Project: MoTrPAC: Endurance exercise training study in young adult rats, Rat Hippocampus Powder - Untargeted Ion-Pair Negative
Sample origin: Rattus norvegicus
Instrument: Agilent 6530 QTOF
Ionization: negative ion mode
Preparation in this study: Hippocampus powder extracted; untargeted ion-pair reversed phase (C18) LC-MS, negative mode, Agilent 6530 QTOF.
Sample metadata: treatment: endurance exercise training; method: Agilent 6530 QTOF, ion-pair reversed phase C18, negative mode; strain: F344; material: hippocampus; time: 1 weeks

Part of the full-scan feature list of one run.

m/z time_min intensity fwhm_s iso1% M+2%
982.026 14.12 1.8e3 20 - -
1117.052 14.12 1.8e3 21 - -
449.334 14.12 1.7e3 5 - -
1155.063 14.12 1.5e3 17 - -
1098.046 14.12 1.5e3 5 - -
1031.041 14.12 1.4e3 15 - -
407.264 14.12 1.3e3 10 - -
1066.071 14.12 1.1e3 11 - -
1081.718 14.14 4.7e3 26 - -
472.261 14.14 2.4e3 13 - -
1119.053 14.14 1.8e3 19 - -
1121.052 14.14 1.8e3 26 - -
1011.036 14.14 1.6e3 22 - -
1047.047 14.14 1.5e3 18 - -
1174.063 14.14 1.4e3 15 - -
1009.043 14.14 1.1e3 18 - -
1018.059 14.14 1.1e3 17 - -
1123.027 14.16 2.1e3 18 - -
1189.062 14.16 2.0e3 12 - -
1194.066 14.16 1.9e3 15 - -
1198.061 14.16 1.7e3 7 - -
1099.054 14.16 1.7e3 15 - -
1115.052 14.16 1.7e3 27 - -
1112.059 14.16 1.6e3 6 104 -
1061.038 14.16 1.5e3 12 - -
1027.049 14.16 1.4e3 7 - -
1019.043 14.16 1.3e3 8 - -
1033.050 14.16 1.3e3 9 - -
1004.054 14.16 1.1e3 13 - -
1039.227 14.16 1.0e3 11 - -
656.831 14.17 3.6e3 54 - -
1177.058 14.17 2.0e3 21 75 94
1191.066 14.17 1.9e3 16 63 -
1187.061 14.17 1.8e3 20 - -
1087.051 14.17 1.8e3 21 - -
1073.050 14.17 1.5e3 11 - -
494.295 14.17 1.5e3 8 - -
1070.062 14.17 1.3e3 13 - -
939.033 14.17 1.3e3 13 - -
964.050 14.17 1.3e3 7 - -
